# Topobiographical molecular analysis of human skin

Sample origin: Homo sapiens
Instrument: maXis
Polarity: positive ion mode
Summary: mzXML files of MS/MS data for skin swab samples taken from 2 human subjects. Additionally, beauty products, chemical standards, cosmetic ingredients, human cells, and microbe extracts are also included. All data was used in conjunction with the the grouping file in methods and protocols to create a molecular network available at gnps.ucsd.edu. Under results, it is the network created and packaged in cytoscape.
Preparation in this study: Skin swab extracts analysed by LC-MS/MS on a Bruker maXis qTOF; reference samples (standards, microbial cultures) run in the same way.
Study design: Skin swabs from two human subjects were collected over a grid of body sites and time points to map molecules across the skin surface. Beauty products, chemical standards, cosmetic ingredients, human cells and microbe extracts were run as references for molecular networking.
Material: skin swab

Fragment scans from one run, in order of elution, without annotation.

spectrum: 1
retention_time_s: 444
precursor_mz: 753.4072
ions:
  105.0321: 4
  163.0742: 14
  251.0454: 11
  252.0492: 4
  274.1697: 2
  343.1504: 5
  347.3126: 7
  348.3188: 4
  364.3399: 9
  365.1351: 100
  366.1389: 22
  367.1402: 3
  391.1978: 4
  413.1836: 2

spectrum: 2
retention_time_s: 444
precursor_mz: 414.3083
ions:
  143.1057: 4
  150.1371: 4
  178.0952: 4
  184.0718: 4
  215.1777: 4
  273.0271: 100
  273.2356: 4
  274.0315: 12
  275.0296: 4
  291.0370: 5
  314.2676: 4
  326.2144: 5
  379.3173: 6
  399.2943: 4

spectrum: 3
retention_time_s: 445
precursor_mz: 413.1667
ions:
  105.0686: 4
  127.1073: 4
  177.0887: 4
  197.0795: 4
  209.9977: 4
  237.2206: 4
  253.0508: 9
  273.0275: 100
  274.0304: 17
  275.0316: 7
  291.0392: 10
  340.3031: 4
  346.1596: 4
  411.2950: 5

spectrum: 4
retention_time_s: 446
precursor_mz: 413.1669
ions:
  95.0871: 3
  129.0625: 2
  171.0646: 5
  177.0891: 3
  227.1250: 4
  251.0449: 3
  252.0495: 6
  253.0493: 4
  254.0541: 5
  273.0271: 100
  273.1629: 3
  274.0326: 12
  283.2067: 3
  291.0373: 9

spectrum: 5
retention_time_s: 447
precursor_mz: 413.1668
ions:
  105.0703: 2
  117.0699: 2
  171.0721: 3
  177.0903: 3
  227.1241: 3
  251.0418: 5
  252.0497: 4
  253.0498: 4
  273.0262: 100
  274.0315: 11
  275.0244: 3
  291.0362: 5
  411.2684: 2
  411.3015: 4

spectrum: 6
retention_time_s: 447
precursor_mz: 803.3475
ions:
  153.0676: 1
  154.0722: 1
  251.0453: 26
  252.0477: 14
  253.0499: 1
  273.0272: 6
  391.2015: 6
  392.2060: 7
  393.2088: 2
  413.1831: 100
  414.1856: 28
  415.1903: 5
  431.1921: 2
  432.1955: 2

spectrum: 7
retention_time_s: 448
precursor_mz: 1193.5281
ions:
  273.0272: 45
  274.0306: 7
  291.0362: 3
  413.1832: 100
  414.1856: 28
  415.1886: 4
  431.1911: 4
  803.3800: 53
  804.3853: 30
  805.3823: 8
  806.3891: 2

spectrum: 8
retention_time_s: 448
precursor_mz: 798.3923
ions:
  153.0670: 1
  215.0227: 1
  233.0341: 3
  251.0456: 100
  252.0479: 11
  253.0497: 1
  273.0267: 2
  391.2024: 41
  392.2047: 9
  393.2052: 2
  413.1836: 16

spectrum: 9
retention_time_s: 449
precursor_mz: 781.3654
ions:
  152.0566: 1
  153.0666: 3
  168.0576: 2
  175.0111: 2
  215.0261: 2
  233.0345: 4
  234.0351: 1
  251.0450: 100
  252.0475: 14
  253.0481: 2
  269.0574: 3
  391.2014: 17
  391.3072: 1
  392.2049: 4

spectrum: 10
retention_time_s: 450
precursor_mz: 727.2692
ions:
  119.0462: 2
  177.0902: 3
  191.1043: 3
  251.0445: 4
  252.0498: 2
  335.2173: 5
  337.1030: 100
  337.2337: 22
  338.1070: 24
  338.2377: 4
  339.1077: 6
  391.2071: 3
  413.1816: 8
  414.1844: 2

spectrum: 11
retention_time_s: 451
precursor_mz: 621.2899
ions:
  105.0311: 86
  106.0357: 27
  111.0438: 19
  123.0439: 19
  129.0543: 19
  177.0888: 48
  233.0759: 100
  251.0527: 18
  378.1935: 22
  379.1988: 27
  417.1868: 26
  500.2499: 23
  500.7533: 19
  617.7886: 39

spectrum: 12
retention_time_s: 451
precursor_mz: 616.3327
ions:
  105.0326: 22
  111.0418: 7
  112.0463: 5
  177.0889: 45
  178.0917: 6
  201.1106: 9
  251.0415: 5
  328.1877: 6
  377.1937: 100
  378.1973: 18
  405.2400: 11
  477.2917: 6
  500.2444: 8
  599.3322: 12

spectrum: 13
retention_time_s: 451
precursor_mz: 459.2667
ions:
  145.1200: 45
  146.1261: 14
  175.0141: 28
  201.0297: 8
  263.0695: 22
  294.2875: 8
  306.0332: 7
  319.1278: 100
  320.1333: 14
  320.2059: 8
  345.2352: 7
  415.1888: 11
  457.2519: 20
  457.3445: 22

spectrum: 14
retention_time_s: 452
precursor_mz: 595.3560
ions:
  101.0582: 15
  105.0338: 22
  177.0857: 17
  195.1083: 16
  269.2474: 16
  307.2303: 14
  310.3045: 16
  377.1937: 100
  457.3432: 16
  467.2906: 14
  557.3892: 16
  592.4197: 16
  593.4041: 23
  593.5897: 16

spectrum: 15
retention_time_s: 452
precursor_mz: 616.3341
ions:
  105.0317: 26
  106.0338: 7
  111.0413: 6
  177.0907: 39
  178.0947: 13
  265.0822: 6
  307.1978: 8
  337.0980: 6
  377.1955: 100
  378.1970: 24
  477.2980: 6
  575.4344: 10
  599.3351: 11
  613.4267: 7

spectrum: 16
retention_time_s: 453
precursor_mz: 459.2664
ions:
  115.0715: 5
  145.1208: 65
  146.1246: 6
  175.0122: 22
  176.0157: 6
  201.1582: 4
  213.1552: 6
  293.1763: 5
  319.1281: 100
  320.1312: 17
  323.2581: 5
  403.2155: 5
  457.2531: 20
  457.3447: 10

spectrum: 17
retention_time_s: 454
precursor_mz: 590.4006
ions:
  101.0581: 23
  111.0423: 22
  129.0528: 23
  215.1266: 30
  301.1984: 35
  341.2679: 100
  342.2695: 27
  359.2800: 29
  429.2467: 68
  430.2549: 22
  555.3848: 85
  556.3929: 38
  573.3964: 84
  574.3983: 31

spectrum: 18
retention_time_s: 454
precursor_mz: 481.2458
ions:
  95.0831: 39
  141.1121: 46
  152.1459: 42
  155.1103: 44
  183.1769: 44
  206.1942: 47
  211.1309: 40
  219.2235: 46
  291.1813: 40
  310.1917: 42
  319.0003: 53
  341.1120: 100
  450.3788: 42
  479.3279: 49

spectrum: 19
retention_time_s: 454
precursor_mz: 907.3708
ions:
  96.0861: 33
  105.0310: 64
  163.0729: 48
  177.0866: 64
  178.0925: 36
  271.0669: 29
  311.2361: 30
  366.1444: 28
  404.3227: 29
  481.2679: 28
  513.0593: 31
  515.3497: 36
  516.3836: 28
  545.2237: 100

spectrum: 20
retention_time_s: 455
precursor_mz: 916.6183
ions:
  107.0873: 10
  122.1012: 9
  199.1638: 8
  232.9203: 12
  236.1465: 10
  270.1611: 8
  309.2768: 100
  310.2815: 31
  353.3086: 8
  433.9449: 8
  677.9918: 11
  841.8286: 10
  899.6320: 12
  900.6244: 12

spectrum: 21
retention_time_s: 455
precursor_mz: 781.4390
ions:
  184.0706: 30
  251.0452: 100
  252.0470: 23
  263.1842: 21
  391.2004: 71
  392.2044: 53
  465.3430: 21
  549.3411: 21
  616.3445: 29
  655.3242: 24
  695.4028: 21
  709.4128: 28
  761.4911: 26
  778.5153: 21

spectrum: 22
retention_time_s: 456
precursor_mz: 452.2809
ions:
  101.0579: 3
  105.0325: 23
  111.0427: 4
  123.0440: 3
  129.0539: 5
  177.0896: 100
  178.0916: 13
  195.0986: 3
  251.0434: 3
  313.2364: 10
  314.2405: 3
  413.1817: 6
  414.1897: 3
  435.2771: 3

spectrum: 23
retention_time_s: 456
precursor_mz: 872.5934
ions:
  97.1004: 10
  109.1027: 9
  123.0759: 10
  137.1330: 9
  201.1132: 10
  217.0773: 9
  309.2778: 100
  310.2805: 22
  412.3745: 10
  457.2485: 26
  481.2658: 11
  549.7750: 9
  834.5998: 11
  857.6005: 11

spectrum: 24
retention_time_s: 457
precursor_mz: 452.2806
ions:
  105.0318: 26
  106.0372: 5
  111.0401: 10
  129.0534: 10
  177.0893: 100
  178.0930: 17
  201.1129: 5
  251.0443: 6
  313.2352: 14
  314.2395: 5
  391.2021: 4
  413.1840: 17
  414.1823: 8
  437.3367: 4

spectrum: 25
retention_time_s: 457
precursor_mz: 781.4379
ions:
  129.0572: 88
  249.1246: 49
  309.2774: 100
  365.1354: 61
  410.3100: 51
  417.2336: 63
  457.2533: 49
  465.2953: 71
  570.2641: 47
  616.3276: 53
  710.4142: 54
  777.5204: 49
  778.5205: 59
  779.4393: 59

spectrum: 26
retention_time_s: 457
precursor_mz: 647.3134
ions:
  142.9361: 24
  149.0565: 26
  239.0863: 40
  309.1249: 20
  310.1555: 23
  337.1037: 100
  372.2258: 19
  527.3913: 68
  528.3884: 59
  567.3814: 23
  567.4437: 19
  568.4599: 30
  602.4200: 28
  645.4766: 26

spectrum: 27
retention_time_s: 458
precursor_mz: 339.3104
ions:
  109.1007: 3
  163.0763: 5
  207.2093: 3
  233.2229: 3
  239.2361: 8
  240.2411: 4
  257.2451: 12
  258.2518: 4
  275.2544: 3
  303.3012: 2
  304.3045: 2
  313.2059: 3
  331.2147: 2
  337.1037: 100

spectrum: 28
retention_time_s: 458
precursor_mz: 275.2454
ions:
  97.1023: 4
  101.0590: 4
  103.0729: 8
  111.0782: 4
  117.0879: 5
  125.0956: 3
  135.1182: 4
  159.1334: 4
  173.1504: 6
  187.1714: 3
  201.1800: 5
  205.1756: 3
  257.2462: 100
  258.2490: 22

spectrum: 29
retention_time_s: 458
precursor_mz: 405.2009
ions:
  95.0503: 3
  151.0494: 5
  152.0620: 13
  153.0685: 7
  160.0997: 3
  175.0156: 8
  179.0594: 4
  215.0245: 4
  233.0369: 6
  235.0328: 3
  251.0452: 100
  252.0467: 14
  311.2646: 4
  365.1328: 7

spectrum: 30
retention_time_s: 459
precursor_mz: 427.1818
ions:
  95.0852: 21
  119.0856: 16
  141.0509: 16
  185.1305: 12
  217.1564: 13
  257.2322: 19
  273.0273: 100
  274.0306: 33
  292.0439: 13
  295.1940: 14
  299.2654: 17
  307.2600: 13
  424.3219: 15
  425.3696: 13

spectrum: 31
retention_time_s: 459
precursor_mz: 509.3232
ions:
  105.0662: 28
  107.1190: 29
  111.1132: 28
  123.0828: 53
  177.1454: 100
  257.3223: 42
  283.2589: 69
  450.4539: 30
  469.5130: 31
  471.4397: 29
  493.5622: 57
  494.5656: 62
  507.4874: 62
  507.5305: 51

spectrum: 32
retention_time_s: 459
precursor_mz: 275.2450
ions:
  95.1171: 88
  103.1054: 81
  104.1131: 81
  111.1499: 88
  121.0253: 92
  127.1472: 85
  131.1308: 100
  135.0904: 81
  139.1511: 88
  140.1569: 81
  149.1917: 81
  159.1839: 100
  201.2160: 85
  208.9469: 88

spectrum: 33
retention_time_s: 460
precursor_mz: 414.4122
ions:
  109.1350: 72
  111.0796: 62
  111.1488: 81
  121.1391: 69
  123.1543: 84
  146.1471: 62
  163.1206: 62
  173.1886: 62
  233.2598: 66
  255.2695: 69
  273.1195: 66
  304.2703: 66
  412.4435: 66
  412.4948: 100

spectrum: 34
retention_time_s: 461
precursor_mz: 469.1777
ions:
  105.0972: 71
  106.1014: 22
  111.1153: 20
  177.2014: 100
  239.2071: 21
  255.3152: 22
  275.2516: 35
  361.3261: 25
  363.3172: 18
  379.3485: 47
  400.4476: 24
  400.9583: 23
  427.4700: 61
  449.6673: 39

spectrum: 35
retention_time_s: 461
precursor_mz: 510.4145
ions:
  105.0970: 10
  116.1237: 5
  133.1682: 15
  177.1997: 10
  177.2218: 20
  178.2058: 6
  201.2372: 7
  283.3502: 22
  293.3477: 6
  314.3668: 5
  449.6714: 6
  493.7184: 100
  494.7226: 50
  495.7211: 12

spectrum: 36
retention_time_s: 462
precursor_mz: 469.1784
ions:
  105.0986: 25
  177.2010: 59
  275.2487: 16
  293.2697: 10
  361.3281: 15
  377.4326: 14
  379.3492: 12
  400.4452: 17
  427.4702: 39
  428.4741: 9
  449.6646: 100
  450.6706: 59
  451.6828: 16
  466.7057: 60

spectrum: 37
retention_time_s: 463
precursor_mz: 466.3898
ions:
  133.1676: 22
  134.1711: 8
  175.1257: 9
  177.2243: 12
  239.3016: 17
  240.3012: 10
  251.2115: 15
  252.2554: 9
  327.0282: 8
  427.4679: 42
  428.4691: 21
  449.6664: 100
  450.6711: 33
  451.6756: 11

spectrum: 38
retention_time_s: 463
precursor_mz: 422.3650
ions:
  133.1683: 16
  134.1734: 7
  151.1929: 10
  153.1706: 11
  175.1244: 11
  177.2249: 20
  195.2441: 50
  196.2457: 12
  215.1600: 14
  222.2516: 16
  233.1834: 6
  251.2034: 100
  278.3452: 7
  405.4845: 8

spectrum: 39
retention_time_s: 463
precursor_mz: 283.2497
ions:
  95.1416: 52
  102.1527: 46
  107.1511: 46
  123.1935: 48
  136.2036: 44
  139.1978: 52
  149.2209: 44
  153.2233: 44
  167.2496: 46
  177.2762: 50
  191.2996: 100
  223.3466: 50
  243.3893: 46
  243.8239: 48

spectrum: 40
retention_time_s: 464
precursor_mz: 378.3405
ions:
  89.1161: 3
  107.1368: 8
  133.1694: 42
  151.1903: 100
  152.1924: 7
  153.1125: 3
  177.1964: 4
  179.2129: 3
  193.1339: 3
  296.2306: 3
  314.2514: 4
  337.3159: 8
  339.3880: 7
  355.4387: 4

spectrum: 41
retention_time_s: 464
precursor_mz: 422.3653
ions:
  107.1388: 7
  133.1682: 21
  134.1735: 8
  152.1595: 7
  153.1617: 12
  154.1626: 6
  177.2181: 6
  195.2452: 46
  209.2551: 7
  237.2652: 10
  251.2041: 100
  252.2114: 10
  337.3141: 10
  389.1643: 7

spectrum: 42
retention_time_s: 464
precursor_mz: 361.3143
ions:
  105.0982: 36
  106.1028: 3
  133.1687: 4
  151.1896: 8
  163.1770: 100
  164.1802: 26
  166.1815: 2
  175.2179: 2
  250.2380: 3
  267.0726: 3
  311.2479: 2
  321.3100: 3
  338.9019: 3

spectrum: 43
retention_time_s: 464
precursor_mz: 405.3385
ions:
  107.1367: 6
  133.1686: 10
  153.1668: 9
  183.1452: 6
  187.1557: 6
  213.2237: 6
  215.1520: 5
  222.2659: 6
  251.2042: 100
  252.2098: 17
  253.2137: 13
  273.3427: 6
  279.2800: 5
  365.3692: 8

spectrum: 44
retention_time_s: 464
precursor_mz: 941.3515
ions:
  105.1006: 51
  107.1141: 46
  137.1803: 46
  177.2009: 100
  203.1155: 40
  209.2464: 41
  377.4256: 54
  379.4024: 41
  417.4544: 84
  525.5875: 40
  818.9166: 59
  898.4959: 41
  939.0053: 63
  939.1948: 40

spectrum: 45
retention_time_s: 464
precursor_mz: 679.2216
ions:
  135.1612: 5
  143.1595: 9
  177.2005: 5
  295.2661: 6
  334.3627: 5
  337.3167: 59
  338.3209: 17
  365.3648: 100
  366.3685: 30
  367.3777: 8
  395.3918: 5
  399.3284: 5
  441.5014: 5
  675.8680: 5

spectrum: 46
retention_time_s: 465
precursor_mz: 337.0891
ions:
  107.1032: 100
  129.0288: 41
  143.0439: 43
  185.0621: 49
  203.0853: 41
  205.1647: 41
  222.2212: 43
  225.2869: 55
  294.2373: 45
  317.3780: 39
  335.2704: 37

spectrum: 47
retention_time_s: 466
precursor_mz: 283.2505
ions:
  109.0999: 17
  121.1002: 20
  125.0944: 19
  135.1153: 30
  139.1109: 24
  149.1308: 19
  153.1253: 24
  163.1451: 29
  167.1415: 21
  177.1622: 26
  195.1730: 20
  209.1890: 18
  247.2398: 100
  265.2511: 33

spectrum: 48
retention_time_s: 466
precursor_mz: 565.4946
ions:
  129.0885: 4
  135.1145: 6
  153.1275: 4
  185.1517: 5
  195.1733: 5
  213.1845: 7
  247.2397: 15
  248.2419: 4
  265.2506: 100
  266.2542: 14
  283.2613: 45
  284.2653: 11
  529.4952: 10
  547.5090: 9

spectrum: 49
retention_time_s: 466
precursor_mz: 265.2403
ions:
  95.0847: 23
  109.1011: 30
  111.0804: 20
  121.1022: 39
  127.1094: 20
  135.1154: 74
  149.1307: 22
  155.1353: 19
  163.1468: 31
  165.1628: 17
  191.1807: 18
  205.1968: 21
  247.2384: 100
  248.2451: 18

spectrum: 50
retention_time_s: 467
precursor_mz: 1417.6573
ions:
  111.0414: 32
  177.0908: 43
  201.1107: 100
  202.1096: 36
  255.1579: 32
  273.1672: 36
  377.1915: 28
  401.2124: 55
  402.2231: 25
  641.3198: 26
  946.4505: 28
  999.4975: 30
  1413.7670: 81
  1414.7660: 62

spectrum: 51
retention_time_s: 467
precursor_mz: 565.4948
ions:
  121.1008: 9
  135.1135: 15
  153.1234: 8
  167.1428: 15
  185.1495: 8
  199.1639: 11
  247.2386: 31
  265.2516: 100
  266.2534: 30
  267.2559: 9
  283.2626: 53
  284.2664: 16
  529.4964: 9
  547.4961: 11

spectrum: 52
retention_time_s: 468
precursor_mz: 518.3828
ions:
  105.0303: 5
  125.0939: 13
  177.0888: 10
  227.1256: 71
  228.1293: 19
  243.1212: 12
  245.1369: 100
  246.1393: 11
  313.2714: 64
  314.2752: 15
  315.2708: 7
  481.3511: 10
  483.3658: 38
  484.3723: 8

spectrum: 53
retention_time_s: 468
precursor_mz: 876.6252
ions:
  133.0840: 41
  134.0896: 27
  338.1143: 40
  416.2675: 19
  437.3241: 24
  465.3154: 21
  472.2758: 19
  521.3342: 21
  524.3742: 19
  547.4606: 20
  833.7097: 23
  859.6341: 100
  860.6204: 27
  861.6260: 20

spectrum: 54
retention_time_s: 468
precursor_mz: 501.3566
ions:
  189.1115: 14
  227.1269: 62
  228.1300: 17
  243.1277: 9
  245.1373: 100
  246.1381: 24
  247.1423: 11
  261.1037: 11
  313.2720: 81
  314.2790: 23
  481.3442: 16
  482.3554: 12
  483.3650: 63
  484.3680: 37

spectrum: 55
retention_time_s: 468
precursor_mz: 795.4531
ions:
  129.0552: 53
  365.1305: 90
  455.2168: 73
  488.0723: 59
  509.2977: 71
  510.3060: 65
  523.2851: 90
  524.2792: 55
  564.3636: 71
  669.3433: 100
  709.4167: 63
  714.5998: 53
  758.6313: 59
  774.4932: 69

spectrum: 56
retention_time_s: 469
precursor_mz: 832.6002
ions:
  133.0827: 34
  177.1091: 38
  217.1506: 23
  265.1721: 29
  313.2683: 26
  337.1035: 24
  371.2368: 23
  465.3224: 25
  471.2761: 22
  521.3427: 84
  522.3419: 23
  523.3598: 77
  815.6121: 100
  816.6085: 60

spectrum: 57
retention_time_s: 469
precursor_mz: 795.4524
ions:
  111.0405: 60
  129.0547: 69
  381.3006: 55
  455.2222: 66
  483.3894: 63
  509.3080: 55
  523.3005: 56
  556.3979: 60
  669.3406: 100
  724.4417: 58
  791.4829: 48
  791.6308: 47
  792.5283: 58
  793.5666: 66

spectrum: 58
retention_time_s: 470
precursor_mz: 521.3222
ions:
  111.0816: 8
  177.0909: 7
  227.1256: 100
  228.1296: 14
  245.1372: 36
  246.1420: 12
  313.2703: 41
  314.2741: 7
  483.3656: 95
  484.3688: 82
  485.3687: 13
  489.3585: 7
  519.3163: 8
  519.3620: 7

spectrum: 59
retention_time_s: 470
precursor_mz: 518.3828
ions:
  97.1005: 4
  105.0338: 7
  125.0977: 5
  177.0880: 10
  227.1260: 77
  228.1307: 11
  245.1363: 43
  246.1400: 4
  313.2732: 29
  314.2754: 11
  483.3661: 100
  484.3677: 39
  485.3775: 9
  515.3840: 4

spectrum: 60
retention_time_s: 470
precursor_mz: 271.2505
ions:
  95.0840: 59
  97.0994: 67
  101.0607: 64
  103.0733: 56
  110.1018: 48
  111.1141: 55
  117.0879: 64
  123.1137: 100
  135.1134: 48
  139.1084: 79
  167.1422: 52
  173.1496: 48
  233.2212: 55
  234.2290: 53

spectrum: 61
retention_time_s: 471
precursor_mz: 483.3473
ions:
  97.1009: 20
  125.0923: 27
  171.0984: 45
  189.1084: 24
  227.1201: 32
  239.2307: 38
  313.2791: 21
  435.3637: 44
  441.2075: 29
  442.2313: 22
  452.3435: 23
  463.3979: 25
  480.3847: 24
  481.3611: 100

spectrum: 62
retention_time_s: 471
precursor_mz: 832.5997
ions:
  117.0850: 31
  133.0879: 33
  227.1274: 56
  353.2052: 44
  397.2346: 36
  405.3593: 33
  471.2650: 97
  483.3685: 100
  485.3615: 31
  521.3475: 39
  523.3510: 51
  672.5441: 33
  815.6066: 47
  829.5928: 34

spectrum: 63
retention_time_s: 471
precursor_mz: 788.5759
ions:
  129.0537: 21
  133.0843: 21
  177.1094: 36
  184.0705: 16
  301.2062: 24
  357.3358: 16
  381.2993: 25
  415.2314: 34
  471.2696: 25
  755.4996: 34
  771.5817: 100
  772.5811: 75
  773.5048: 28
  773.5964: 18

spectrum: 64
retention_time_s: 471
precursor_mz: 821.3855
ions:
  105.0316: 37
  177.0881: 100
  178.0914: 35
  201.1097: 42
  255.1564: 33
  273.1680: 32
  411.3579: 31
  577.2999: 39
  578.3027: 49
  579.2989: 32
  599.2793: 72
  600.2862: 45
  617.2957: 84
  618.2981: 30

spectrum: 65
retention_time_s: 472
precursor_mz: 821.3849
ions:
  105.0321: 57
  111.0449: 32
  177.0884: 100
  178.0930: 31
  255.1581: 28
  346.1282: 25
  399.1777: 31
  411.3593: 44
  423.1970: 29
  578.3043: 33
  599.2776: 87
  600.2806: 64
  617.2909: 62
  618.2911: 40

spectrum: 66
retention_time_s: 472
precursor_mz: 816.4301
ions:
  105.0316: 21
  111.0416: 14
  177.0887: 38
  201.1100: 15
  255.1598: 10
  377.1909: 20
  472.2753: 10
  577.2979: 100
  578.3016: 26
  579.3073: 10
  599.2775: 10
  617.2856: 13
  799.4350: 24
  800.4416: 16

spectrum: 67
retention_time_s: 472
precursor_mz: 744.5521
ions:
  133.0859: 15
  149.0549: 12
  177.1122: 9
  205.1406: 8
  265.1675: 8
  269.7204: 9
  313.3052: 18
  337.1049: 29
  338.1081: 9
  357.3332: 10
  710.3331: 9
  727.5526: 100
  728.5590: 45
  729.5584: 9

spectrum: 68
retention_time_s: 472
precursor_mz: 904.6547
ions:
  115.1100: 39
  149.0937: 42
  215.1716: 42
  231.1941: 100
  289.2348: 95
  290.2340: 55
  293.2071: 40
  337.2362: 40
  341.2092: 39
  366.1404: 52
  382.3237: 40
  386.3930: 40
  821.4445: 61
  889.6651: 40

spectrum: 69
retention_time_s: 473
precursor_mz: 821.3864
ions:
  105.0324: 38
  111.0425: 37
  177.0882: 83
  305.0709: 26
  377.1856: 26
  495.2582: 27
  545.2305: 26
  577.2989: 24
  578.3020: 53
  599.2825: 90
  600.2805: 54
  617.2927: 100
  618.2972: 26
  619.2963: 25

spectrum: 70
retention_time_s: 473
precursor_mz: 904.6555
ions:
  163.0744: 26
  173.1508: 69
  201.1161: 20
  231.1931: 100
  337.1010: 24
  449.3214: 20
  456.1787: 20
  483.2661: 18
  495.3647: 22
  496.3690: 29
  780.0162: 18
  821.4203: 28
  887.6571: 31
  888.6631: 24

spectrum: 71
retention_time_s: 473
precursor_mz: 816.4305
ions:
  105.0319: 29
  111.0399: 22
  123.0435: 24
  129.0529: 15
  177.0893: 52
  183.0995: 13
  201.1106: 15
  377.1915: 14
  577.2974: 100
  578.3037: 70
  605.3409: 21
  617.2865: 13
  799.4406: 31
  800.4431: 25

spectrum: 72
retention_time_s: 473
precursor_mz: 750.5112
ions:
  163.0744: 23
  241.1901: 24
  337.1056: 60
  338.1070: 27
  365.1309: 22
  385.2312: 79
  386.2377: 27
  393.1975: 36
  455.2450: 21
  481.3668: 21
  729.5564: 28
  730.5712: 25
  746.5978: 84
  747.5893: 100

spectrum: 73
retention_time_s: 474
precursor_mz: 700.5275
ions:
  133.0836: 24
  163.0753: 9
  177.1103: 25
  221.1361: 10
  265.1595: 10
  313.3084: 16
  337.1022: 100
  338.1056: 18
  357.3335: 16
  397.2396: 9
  459.2843: 9
  683.5280: 86
  684.5279: 46
  685.5293: 8

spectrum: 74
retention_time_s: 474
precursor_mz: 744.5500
ions:
  117.0894: 21
  221.1351: 11
  309.1893: 10
  313.3109: 19
  337.1017: 14
  338.1046: 11
  363.2562: 21
  365.1373: 15
  381.1072: 11
  385.2315: 100
  386.2343: 26
  445.2635: 13
  727.5560: 38
  728.5607: 27

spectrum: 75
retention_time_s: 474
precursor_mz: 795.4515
ions:
  112.0483: 38
  177.0876: 36
  227.1209: 36
  269.2373: 38
  385.2348: 100
  417.2436: 36
  451.2341: 38
  577.2952: 86
  641.3214: 56
  669.3325: 57
  673.9783: 38
  709.3917: 46
  710.4143: 71
  792.5460: 57

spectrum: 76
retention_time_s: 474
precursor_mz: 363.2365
ions:
  105.0308: 21
  106.0351: 51
  125.1311: 11
  149.0220: 100
  163.0738: 71
  164.0755: 23
  167.0319: 10
  243.0979: 15
  244.1041: 11
  246.9484: 10
  267.0561: 14
  321.0957: 17
  361.1926: 11
  361.2437: 11

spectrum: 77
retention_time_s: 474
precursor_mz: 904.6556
ions:
  149.0961: 22
  167.1027: 25
  173.1505: 100
  174.1558: 29
  231.1945: 33
  269.7203: 24
  292.2614: 26
  337.1047: 29
  341.2605: 23
  365.1337: 37
  454.2907: 25
  497.3618: 31
  887.6667: 33
  901.1704: 25

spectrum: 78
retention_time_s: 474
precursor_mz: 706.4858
ions:
  133.0843: 3
  136.0803: 3
  141.1265: 4
  163.0768: 5
  177.0879: 6
  361.3097: 4
  365.1332: 100
  366.1400: 32
  397.2822: 4
  469.3380: 5
  685.5370: 9
  686.5289: 5
  702.5590: 15
  703.5638: 7

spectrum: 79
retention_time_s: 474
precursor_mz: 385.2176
ions:
  119.0834: 56
  133.1026: 69
  187.0262: 64
  191.1433: 61
  202.1690: 61
  217.1974: 61
  247.2328: 64
  251.2377: 64
  275.2700: 61
  287.1251: 58
  296.0189: 67
  349.3215: 69
  371.2175: 69
  383.3208: 100

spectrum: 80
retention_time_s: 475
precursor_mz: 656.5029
ions:
  133.0844: 23
  177.1105: 16
  221.1370: 13
  265.1612: 8
  269.2804: 8
  313.3096: 19
  314.3070: 7
  357.3333: 19
  397.2429: 8
  415.2520: 22
  595.4789: 7
  639.5012: 100
  640.5057: 51
  641.5062: 14

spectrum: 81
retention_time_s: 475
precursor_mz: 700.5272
ions:
  105.0323: 7
  133.0831: 10
  163.0728: 12
  177.1076: 12
  221.1356: 8
  265.1640: 5
  313.3052: 7
  337.1030: 100
  338.1059: 26
  343.1482: 6
  397.2334: 5
  683.5276: 57
  684.5288: 14
  685.5374: 7

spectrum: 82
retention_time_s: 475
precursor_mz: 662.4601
ions:
  109.1048: 31
  145.1220: 31
  161.1303: 33
  283.2577: 37
  365.1352: 84
  366.1378: 36
  385.2349: 39
  396.2407: 31
  570.8717: 31
  641.5106: 40
  642.5043: 34
  658.5343: 100
  659.5361: 96
  660.5396: 42

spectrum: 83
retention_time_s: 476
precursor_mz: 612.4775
ions:
  117.0894: 5
  133.0837: 11
  177.1110: 7
  221.1358: 8
  265.1641: 5
  309.1908: 4
  313.3085: 13
  357.3333: 8
  371.2258: 17
  372.2321: 5
  419.3749: 4
  595.4755: 100
  596.4782: 31
  597.4836: 7

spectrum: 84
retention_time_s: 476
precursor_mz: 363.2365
ions:
  105.0334: 16
  106.0363: 11
  121.0276: 13
  135.0433: 5
  140.9825: 5
  149.0216: 100
  150.0275: 5
  151.0910: 6
  163.0753: 65
  164.0777: 32
  165.0798: 10
  199.0294: 6
  265.1415: 9
  329.2951: 6

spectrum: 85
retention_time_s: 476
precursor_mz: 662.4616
ions:
  148.1219: 44
  165.0837: 45
  253.1349: 67
  269.2399: 56
  300.1174: 45
  365.1373: 49
  367.2674: 49
  385.2255: 64
  393.1600: 45
  435.2727: 45
  641.5162: 45
  642.5067: 80
  658.5263: 100
  659.5336: 64

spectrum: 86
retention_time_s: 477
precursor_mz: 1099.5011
ions:
  105.0322: 25
  111.0427: 7
  123.0435: 6
  177.0896: 100
  178.0922: 14
  201.1094: 11
  255.1563: 8
  377.1948: 62
  378.1978: 13
  577.2991: 32
  578.3033: 11
  777.4054: 22
  778.4072: 12
  905.4501: 6

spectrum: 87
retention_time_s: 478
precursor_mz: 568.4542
ions:
  133.0843: 13
  177.0896: 10
  177.1103: 8
  221.1367: 7
  239.1471: 3
  265.1617: 3
  309.1919: 4
  313.3096: 7
  314.3117: 3
  327.1996: 20
  357.3351: 6
  551.4520: 100
  552.4541: 39
  553.4568: 6

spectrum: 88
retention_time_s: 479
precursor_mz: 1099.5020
ions:
  105.0324: 13
  111.0427: 7
  123.0438: 7
  177.0901: 100
  178.0928: 12
  183.0989: 6
  201.1095: 10
  255.1584: 7
  377.1939: 60
  378.1976: 14
  577.2990: 25
  578.3041: 10
  777.4057: 18
  778.4095: 12

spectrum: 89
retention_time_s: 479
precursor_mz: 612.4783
ions:
  111.0805: 14
  133.0836: 22
  167.1030: 11
  177.1131: 25
  221.1378: 16
  238.1157: 12
  249.1752: 11
  314.3106: 14
  325.2422: 12
  357.3301: 24
  371.2307: 25
  595.4752: 100
  596.4822: 54
  597.4869: 16

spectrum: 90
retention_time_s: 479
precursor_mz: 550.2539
ions:
  105.0322: 14
  111.0435: 10
  129.0547: 7
  177.0887: 100
  178.0910: 15
  201.1113: 25
  328.6862: 10
  357.3351: 10
  377.1934: 31
  378.1949: 8
  401.2173: 10
  428.2327: 12
  508.4151: 7
  547.4736: 7

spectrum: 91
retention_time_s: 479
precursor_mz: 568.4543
ions:
  133.0850: 12
  161.1148: 3
  169.1912: 5
  177.1104: 11
  221.1361: 8
  265.1649: 4
  269.2813: 6
  313.3081: 12
  327.2005: 18
  328.1999: 5
  357.3344: 7
  551.4504: 100
  552.4535: 30
  553.4543: 10
